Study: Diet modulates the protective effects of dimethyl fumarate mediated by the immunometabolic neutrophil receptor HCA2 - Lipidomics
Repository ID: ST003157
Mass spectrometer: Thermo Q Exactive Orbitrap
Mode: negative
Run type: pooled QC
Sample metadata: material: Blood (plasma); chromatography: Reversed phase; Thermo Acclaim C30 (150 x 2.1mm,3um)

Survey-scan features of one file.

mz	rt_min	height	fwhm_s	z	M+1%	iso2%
886.5809	11.81	4.1e5	26	1	51	23
1630.2025	11.81	4.0e5	17	1	87	60
800.5624	11.81	3.5e5	14	-	-	-
900.6338	11.81	3.5e5	20	1	77	-
2503.8130	11.81	3.5e5	14	1	160	-
1896.1771	11.81	3.3e5	23	1	103	73
2479.8078	11.81	3.1e5	14	1	99	72
938.6109	11.81	2.7e5	32	1	70	-
873.6014	11.81	2.5e5	26	1	58	-
1699.1924	11.81	2.2e5	20	-	-	-
2615.7842	11.81	2.2e5	14	1	125	-
2639.7847	11.81	1.9e5	14	1	175	-
1964.1669	11.81	1.4e5	20	1	151	-
1906.1314	11.81	1.2e5	14	1	109	-
2683.7632	11.81	1.2e5	17	-	-	-
1040.5536	11.81	1.2e5	17	-	-	-
932.6016	11.81	1.1e5	14	-	-	-
1683.1884	11.81	9.9e4	14	-	-	-
2589.7579	11.81	9.9e4	17	1	110	-
2776.7539	11.81	9.4e4	14	-	-	-
1840.1545	11.81	8.3e4	19	-	-	-
849.5842	11.81	7.9e4	19	-	-	-
1002.5387	11.87	6.2e5	23	1	57	25
841.6464	11.87	6.0e5	16	1	60	-
1586.1514	11.87	5.8e5	14	1	95	55
1070.5271	11.87	4.4e5	26	1	56	29
1872.1758	11.87	3.1e5	29	1	102	62
438.0984	11.87	2.6e5	19	-	-	-
1610.1479	11.87	2.4e5	14	-	-	-
1062.5795	11.87	2.2e5	26	-	-	-
1094.5236	11.87	2.2e5	23	1	58	-
1814.1361	11.87	1.4e5	20	-	-	-
2550.8009	11.87	1.3e5	16	-	-	-
1882.1278	11.87	1.2e5	16	1	104	-
1951.1213	11.87	1.1e5	16	-	-	-
2008.1516	11.87	1.0e5	23	1	97	-
941.5887	11.87	1.0e5	29	-	-	-
1600.1889	11.87	9.0e4	16	1	95	-
1054.5577	11.87	8.1e4	19	-	-	-
916.5702	11.87	7.7e4	47	-	-	-
910.5193	11.93	2.8e5	16	1	55	-
1138.5149	11.93	2.0e5	32	1	78	-
1940.1656	11.93	2.0e5	29	1	85	64
914.5664	11.93	1.6e5	21	-	-	-
978.5064	11.93	1.3e5	19	-	-	-
362.1670	11.93	1.0e5	125	-	-	-
1022.5557	11.93	8.8e4	32	-	-	-
2032.1422	11.93	7.7e4	20	1	98	-
704.5616	11.98	6.8e5	19	1	35	9
878.5538	11.98	1.9e5	15	-	-	-
832.5700	11.98	1.7e5	15	1	49	-
835.6072	11.98	1.6e5	12	-	-	-
982.5550	11.98	1.6e5	25	1	66	-
1206.5019	11.98	1.3e5	21	1	62	-
909.6399	11.98	1.3e5	29	-	-	-
900.5549	11.98	1.1e5	15	-	-	-
974.5731	11.98	9.1e4	18	-	-	-
1118.5295	11.98	9.0e4	18	-	-	-
1076.5412	11.98	6.0e4	12	-	-	-
1008.5493	11.98	5.8e4	18	-	-	-
1128.5595	12.02	6.6e5	30	1	50	17
850.6449	12.02	3.0e5	12	-	-	-
1602.2048	12.02	2.9e5	19	1	99	57
1576.1908	12.02	2.1e5	15	1	95	55
1807.1908	12.02	1.9e5	26	1	47	33
1672.1990	12.02	1.4e5	12	-	-	-
1713.1850	12.02	1.3e5	29	-	-	-
1875.1774	12.02	1.2e5	23	1	62	-
1051.5469	12.02	1.1e5	20	-	-	-
1077.5629	12.02	1.0e5	23	-	-	-
1914.1523	12.02	9.8e4	39	-	-	-
1781.1642	12.02	9.3e4	18	-	-	-
780.5620	12.02	8.2e4	15	-	-	-
968.5424	12.02	8.1e4	15	-	-	-
1795.1692	12.02	7.0e4	12	1	119	-
1916.1467	12.02	6.7e4	18	-	-	-
894.5491	12.02	6.4e4	17	-	-	-
1983.1443	12.02	6.4e4	18	-	-	-
1213.5382	12.02	5.2e4	20	-	-	-
808.5876	12.07	3.8e5	17	1	50	-
1196.5471	12.07	3.5e5	26	1	63	-
815.6323	12.07	1.5e5	15	-	-	-
1680.2242	12.07	1.5e5	29	1	114	55
1748.2133	12.07	1.2e5	15	1	99	74
1009.5799	12.07	8.7e4	20	-	-	-
990.5720	12.07	7.9e4	26	-	-	-
1534.8635	12.07	7.2e4	12	-	-	-
1849.1547	12.07	7.1e4	18	-	-	-
2076.1466	12.07	6.6e4	15	-	-	-
1186.5175	12.07	6.5e4	20	-	-	-
790.6750	12.07	5.9e4	17	-	-	-
1278.5499	12.07	5.4e4	17	-	-	-
936.5976	12.13	6.4e5	17	1	58	-
752.5625	12.13	5.5e5	15	1	49	-
1004.5862	12.13	3.4e5	17	1	49	-
926.5717	12.13	2.9e5	20	1	61	20
859.5886	12.13	2.2e5	17	1	34	-
1264.5331	12.13	2.2e5	23	1	56	-
994.5574	12.13	2.0e5	20	1	72	37
1072.5756	12.13	2.0e5	14	1	61	-
1140.5633	12.13	1.3e5	17	1	45	-
674.5152	12.13	1.2e5	11	-	-	-
1332.5218	12.13	1.2e5	26	1	57	-
1142.5765	12.13	1.1e5	20	-	-	-
1130.5333	12.13	1.1e5	17	1	52	-
740.6084	12.13	8.9e4	14	-	-	-
1274.4874	12.13	8.8e4	26	1	65	-
1145.5539	12.13	7.4e4	20	-	-	-
1400.5093	12.13	6.9e4	17	1	82	-
1210.5664	12.13	6.5e4	17	-	-	-
1119.5316	12.13	5.7e4	20	-	-	-
1058.5595	12.13	5.0e4	23	-	-	-
1102.5433	12.18	1.8e5	29	1	44	-
1062.5441	12.18	1.5e5	20	1	59	-
786.6130	12.18	1.3e5	11	1	48	-
1170.5297	12.18	1.2e5	26	1	57	-
905.6792	12.18	9.9e4	14	-	-	-
1208.5541	12.18	7.5e4	11	-	-	-
1238.5182	12.18	6.0e4	23	-	-	-
1199.5210	12.18	5.0e4	11	-	-	-
957.5736	12.23	4.1e5	14	1	56	-
860.5458	12.23	3.3e5	11	1	64	-
1025.5617	12.23	2.2e5	11	-	-	-
928.5335	12.23	1.8e5	14	1	64	-
772.6341	12.23	1.4e5	11	1	54	-
818.6311	12.23	1.0e5	17	-	-	-
885.6045	12.23	5.8e4	14	-	-	-
394.8914	12.23	5.0e4	14	-	-	-
912.5389	12.26	6.9e5	13	1	47	-
980.5266	12.26	4.7e5	13	1	58	-
1048.5141	12.26	3.1e5	13	1	51	-
768.5205	12.26	2.5e5	13	1	48	-
836.5454	12.26	2.2e5	11	1	58	-
1116.5007	12.26	1.8e5	11	-	-	-
1093.5488	12.26	1.6e5	11	1	46	-
904.5335	12.26	1.1e5	11	-	-	-
836.5082	12.26	1.0e5	11	-	-	-
730.5434	12.26	9.7e4	14	-	-	-
1161.5356	12.26	8.4e4	11	-	-	-
520.9118	12.26	8.2e4	14	-	-	-
756.5941	12.26	7.8e4	17	1	61	-
588.9001	12.26	6.9e4	14	-	-	-
904.4947	12.26	5.9e4	11	-	-	-
953.5922	12.26	3.9e4	11	-	-	-
767.5475	12.26	3.7e4	11	-	-	-
316.9483	12.26	3.6e4	11	-	-	-
854.5565	12.31	9.5e4	11	-	-	-
934.6186	12.31	7.7e4	13	-	-	-
866.6308	12.36	5.4e5	25	1	59	-
738.5110	12.36	4.4e5	14	1	41	-
1048.5736	12.36	3.9e5	20	1	57	-
956.6782	12.36	3.2e5	14	1	59	-
1116.5601	12.36	2.4e5	16	1	53	-
1044.5760	12.36	1.7e5	20	-	-	-
1184.5480	12.36	1.4e5	23	-	-	-
902.5599	12.36	9.0e4	11	-	-	-
786.5675	12.41	8.2e5	18	1	45	-
834.5689	12.41	6.4e5	18	1	51	-
980.5843	12.41	6.2e5	20	1	51	-
908.6021	12.41	5.0e5	17	1	54	16
780.5938	12.41	4.8e5	20	1	52	-
726.5468	12.41	4.6e5	18	1	39	-
814.5995	12.41	3.8e5	20	1	51	-
1018.6020	12.41	3.7e5	23	1	60	20
954.5096	12.41	3.6e5	14	1	50	-
976.5902	12.41	2.6e5	17	1	56	-
1086.5890	12.41	2.2e5	20	1	48	-
1022.4993	12.41	1.4e5	14	-	-	-
1058.5277	12.41	1.0e5	17	-	-	-
1154.5777	12.41	9.9e4	23	-	-	-
1616.8649	12.47	7.1e5	17	1	93	39
822.6040	12.47	6.2e5	14	1	50	-
886.5213	12.47	5.5e5	17	1	50	-
343.9951	12.47	5.3e5	93	1	11	-
1549.3808	12.47	4.9e5	14	1	59	-
1514.8825	12.47	4.9e5	14	2	192	-
982.6922	12.47	4.5e5	14	1	50	-
896.4758	12.47	4.4e5	14	1	57	-
293.1760	12.47	4.1e5	36	1	20	-
764.5269	12.47	3.8e5	14	1	42	-
1887.1931	12.47	3.7e5	11	1	73	-
2280.4946	12.47	3.5e5	14	1	131	69
870.6688	12.47	3.5e5	14	-	-	-
1522.9003	12.47	2.8e5	13	1	72	-
1583.3748	12.47	2.6e5	11	-	-	-
1583.8742	12.47	2.5e5	14	-	-	-
2318.5020	12.47	2.3e5	14	1	113	-
2277.4996	12.47	2.0e5	14	-	-	-
1684.8541	12.47	1.8e5	17	1	87	39
835.5244	12.47	1.6e5	10	-	-	-
870.5506	12.47	1.5e5	20	-	-	-
2349.4836	12.47	1.5e5	14	1	79	-
1915.1722	12.47	1.4e5	13	1	117	-
1562.8973	12.47	1.3e5	17	1	118	-
1699.1317	12.47	1.3e5	20	-	-	-
2417.4594	12.47	1.2e5	14	-	-	-
1589.1735	12.47	1.2e5	13	-	-	-
1305.2260	12.47	1.1e5	14	-	-	-
315.0419	12.47	1.1e5	46	-	-	-
378.1540	12.47	1.1e5	37	-	-	-
339.2002	12.47	9.6e4	23	-	-	-
896.6411	12.47	9.4e4	17	-	-	-
1270.7294	12.47	8.8e4	14	2	142	-
311.1688	12.47	8.5e4	40	-	-	-
990.5349	12.47	8.0e4	13	-	-	-
1750.2272	12.47	7.1e4	14	-	-	-
877.5865	12.47	6.9e4	26	-	-	-
1928.1650	12.47	6.0e4	14	1	148	-
1668.2178	12.53	8.3e5	18	1	97	63
2292.4916	12.53	8.0e5	14	1	126	95
1736.2048	12.53	4.9e5	18	1	101	54
1168.7498	12.53	3.9e5	14	2	155	-
1562.1522	12.53	3.5e5	17	1	95	51
1656.2232	12.53	3.2e5	17	1	123	63
1002.5396	12.53	3.1e5	20	1	55	41
780.5564	12.53	3.0e5	14	-	-	-
2360.4798	12.53	2.8e5	14	1	180	-
1694.2341	12.53	2.7e5	14	1	102	58
1575.0544	12.53	2.5e5	14	-	-	-
1955.1843	12.53	2.2e5	14	1	83	-
873.5986	12.53	2.1e5	23	1	69	-
1724.2102	12.53	1.9e5	17	1	101	59
914.5656	12.53	1.9e5	14	-	-	-
1762.2224	12.53	1.7e5	18	1	98	-
2428.4586	12.53	1.4e5	14	1	147	103
1792.1995	12.53	1.4e5	14	1	95	64
1652.2269	12.53	1.2e5	14	1	131	83
1016.5508	12.53	1.2e5	14	-	-	-
1721.2159	12.53	1.2e5	17	-	-	-
1534.8039	12.53	1.2e5	14	-	-	-
1237.2402	12.53	1.1e5	14	-	-	-
1831.2104	12.53	1.1e5	14	-	-	-
2023.1697	12.53	9.6e4	14	-	-	-
1861.1854	12.53	7.9e4	23	-	-	-
1788.1966	12.53	6.0e4	17	-	-	-
1128.5607	12.59	5.7e5	20	1	58	19
915.6013	12.59	5.3e5	14	1	54	-
361.1636	12.59	5.0e5	128	-	-	-
1464.8961	12.59	4.8e5	14	1	94	-
1804.1912	12.59	3.4e5	18	1	108	62
1196.5480	12.59	3.4e5	17	-	-	-
1070.5282	12.59	3.0e5	20	1	54	-
846.5798	12.59	2.8e5	18	1	59	80
1872.1772	12.59	2.4e5	10	1	112	65
1138.5166	12.59	2.0e5	18	-	-	-
900.6363	12.59	1.7e5	20	-	-	-
856.6778	12.59	1.2e5	23	-	-	-
405.1901	12.59	9.0e4	52	-	-	-
892.6447	12.64	4.2e5	19	1	52	-
965.6205	12.64	4.1e5	12	-	-	-
810.6046	12.64	3.0e5	26	1	53	-
702.5463	12.64	2.9e5	30	1	51	-
1033.6092	12.64	2.6e5	12	-	-	-
1641.2544	12.64	1.6e5	18	-	-	-
1709.2367	12.64	1.3e5	20	-	-	-
1277.8106	12.70	5.0e5	12	1	66	31
2267.4768	12.70	2.5e5	19	1	101	-
1496.8822	12.70	1.8e5	13	-	-	-
564.5368	12.74	5.5e5	13	-	-	-
942.5683	12.74	5.5e5	13	1	60	-
1590.8481	12.74	5.5e5	13	-	-	-
871.6221	12.74	5.5e5	37	1	44	-
906.6244	12.74	4.6e5	16	1	60	-
1010.5546	12.74	3.3e5	13	-	-	-
714.5100	12.74	3.0e5	13	-	-	-
879.6059	12.74	1.7e5	9	-	-	-
1619.1971	12.74	1.5e5	30	-	-	-
1007.6002	12.74	1.1e5	16	-	-	-
743.6076	12.79	7.9e5	20	1	51	-
2242.4734	12.79	6.4e5	16	1	148	102
1645.2171	12.79	3.7e5	9	-	-	-
1730.1743	12.79	2.7e5	12	1	94	-
2310.4591	12.79	2.6e5	12	1	161	-
756.5916	12.79	2.4e5	16	1	47	-
864.6100	12.79	2.1e5	12	1	62	-
1850.1830	12.79	1.9e5	9	-	-	-
1781.1936	12.79	1.2e5	27	1	137	-
1537.5462	12.85	5.4e5	10	2	122	-
1662.1828	12.85	5.3e5	16	1	103	-
1714.2131	12.85	3.6e5	10	1	104	57
1143.7440	12.85	3.5e5	14	2	120	-
1591.2406	12.85	3.5e5	17	1	87	-
2381.7891	12.85	3.3e5	14	1	114	-
1438.8813	12.85	3.2e5	14	1	92	-
794.5329	12.85	3.0e5	14	-	-	-
1572.5423	12.85	2.7e5	14	-	-	-
1605.2259	12.85	2.4e5	14	-	-	-
2450.7907	12.85	2.3e5	11	-	-	-
1617.2544	12.85	2.2e5	19	-	-	-
1659.2281	12.85	2.2e5	23	1	62	-
740.5268	12.85	1.7e5	14	-	-	-
1838.1887	12.85	1.3e5	27	-	-	-
1647.2294	12.90	7.9e5	17	1	61	23
1540.1675	12.90	7.3e5	14	1	93	-
794.5703	12.90	5.1e5	14	-	-	-
849.5947	12.90	5.1e5	26	1	48	-
1514.1512	12.90	4.4e5	14	1	99	-
773.5331	12.90	4.3e5	20	1	47	-
820.5493	12.90	3.7e5	18	1	47	-
1610.1830	12.90	3.6e5	17	1	87	65
1634.2348	12.90	3.5e5	14	1	81	-
894.6194	12.90	3.4e5	18	1	70	-
756.5562	12.90	3.0e5	18	-	-	-
962.5684	12.90	2.6e5	23	-	-	-
2611.7642	12.90	2.6e5	23	1	171	-
2502.8299	12.90	2.3e5	18	-	-	-
1637.1943	12.90	1.9e5	23	1	88	-
1770.2043	12.90	1.7e5	23	1	110	-
1131.6028	12.90	1.5e5	19	-	-	-
916.5723	12.90	1.2e5	36	-	-	-
2570.8195	12.90	1.1e5	23	-	-	-
2430.8656	12.97	8.3e5	14	1	139	-
2543.7837	12.97	6.2e5	20	1	171	-
914.6125	12.97	5.5e5	26	1	65	-
832.7152	12.97	5.3e5	20	-	-	-
2498.8465	12.97	4.6e5	17	1	162	-
1766.1454	12.97	4.3e5	20	1	124	59
869.6754	12.97	3.4e5	14	1	55	-
1251.7915	12.97	3.3e5	14	-	-	-
2635.8283	12.97	3.1e5	16	-	-	-
1486.9005	12.97	2.4e5	14	1	87	-
1702.2196	12.97	2.0e5	20	1	107	-
1678.1653	12.97	1.9e5	23	1	129	102
840.5737	12.97	1.5e5	27	-	-	-
944.6176	12.97	1.5e5	20	-	-	-
1705.1955	12.97	1.4e5	19	1	106	-
1633.2237	12.97	1.3e5	23	-	-	-
1773.1757	12.97	1.3e5	29	1	81	-
1019.5405	12.97	1.2e5	17	-	-	-
1080.7853	12.97	1.2e5	19	-	-	-
1819.1597	12.97	1.0e5	14	-	-	-
1824.1750	13.02	8.0e5	27	1	108	61
1779.2440	13.02	6.1e5	16	1	109	52
778.5774	13.02	5.5e5	26	1	42	-
836.5814	13.02	4.7e5	29	1	60	-
992.5509	13.02	3.4e5	19	1	64	32
890.5682	13.02	3.2e5	33	1	47	45
2566.8417	13.02	2.8e5	16	1	126	-
1666.3266	13.02	2.5e5	14	-	-	-
886.5988	13.02	1.6e5	13	1	66	-
917.5855	13.02	1.5e5	36	1	71	-
2679.7579	13.02	1.5e5	23	1	178	-
855.5740	13.02	1.4e5	14	-	-	-
2637.8275	13.02	1.3e5	13	-	-	-
1886.1457	13.02	8.5e4	16	-	-	-
1046.5253	13.08	7.0e5	23	1	60	22
1834.1281	13.08	3.0e5	23	1	112	78
1847.2281	13.08	2.6e5	20	1	104	59
1001.5915	13.08	2.5e5	13	-	-	-
1902.1142	13.08	2.2e5	16	1	100	63
438.0982	13.08	2.2e5	23	-	-	-
1060.5386	13.08	1.3e5	13	-	-	-
810.5662	13.08	1.2e5	16	-	-	-
1746.1583	13.08	1.2e5	23	1	122	73
1814.1480	13.08	9.1e4	19	-	-	-
786.5993	13.08	7.5e4	16	-	-	-
991.6353	13.13	7.0e5	23	1	58	16
908.6396	13.13	6.3e5	19	1	50	20
1892.1609	13.13	5.0e5	27	1	102	52
1059.6226	13.13	4.2e5	19	1	52	-
1114.5111	13.13	3.9e5	23	1	66	32
1960.1471	13.13	2.7e5	16	1	104	60
1182.5006	13.13	2.6e5	22	1	51	-
958.5568	13.13	2.4e5	22	1	66	42
1127.6102	13.13	2.2e5	19	1	51	-
1026.5438	13.13	2.1e5	19	1	52	45
982.5972	13.13	2.0e5	36	1	71	-
1915.2209	13.13	1.3e5	19	-	-	-
1250.4847	13.13	1.3e5	19	-	-	-
1030.5550	13.13	1.2e5	30	-	-	-
1983.2050	13.13	1.1e5	13	-	-	-
1098.5424	13.13	1.0e5	15	-	-	-
2747.7335	13.13	9.7e4	19	1	144	104
1121.5475	13.13	9.0e4	29	-	-	-
1318.4758	13.13	8.6e4	24	-	-	-
1166.5318	13.13	8.1e4	19	-	-	-
898.5842	13.13	7.6e4	78	-	-	-
1196.5178	13.13	7.0e4	22	-	-	-
1172.5454	13.18	6.3e5	22	1	52	17
1240.5327	13.18	3.4e5	22	1	65	20
1050.5870	13.18	2.1e5	22	1	56	-
1308.5210	13.18	1.7e5	26	1	67	-
2028.1350	13.18	1.7e5	16	1	123	-
1118.5747	13.18	1.6e5	22	1	48	-
985.5743	13.18	1.4e5	29	1	51	-
1053.5596	13.18	1.4e5	25	-	-	-
1094.5281	13.18	1.3e5	15	1	47	-
1186.5649	13.18	1.1e5	24	1	73	-
1195.6018	13.18	9.3e4	24	-	-	-
1254.5518	13.18	9.2e4	24	-	-	-
1162.5174	13.18	7.5e4	24	-	-	-
1080.5996	13.18	7.0e4	22	-	-	-
1444.4994	13.18	6.0e4	27	-	-	-
1211.8024	13.23	3.2e5	12	-	-	-
1646.2311	13.23	2.7e5	13	-	-	-
1714.2180	13.23	2.0e5	13	-	-	-
1165.7956	13.23	1.9e5	12	-	-	-
1783.2110	13.23	1.9e5	22	1	55	-
709.5540	13.23	1.6e5	13	-	-	-
718.5410	13.23	1.6e5	12	1	50	-
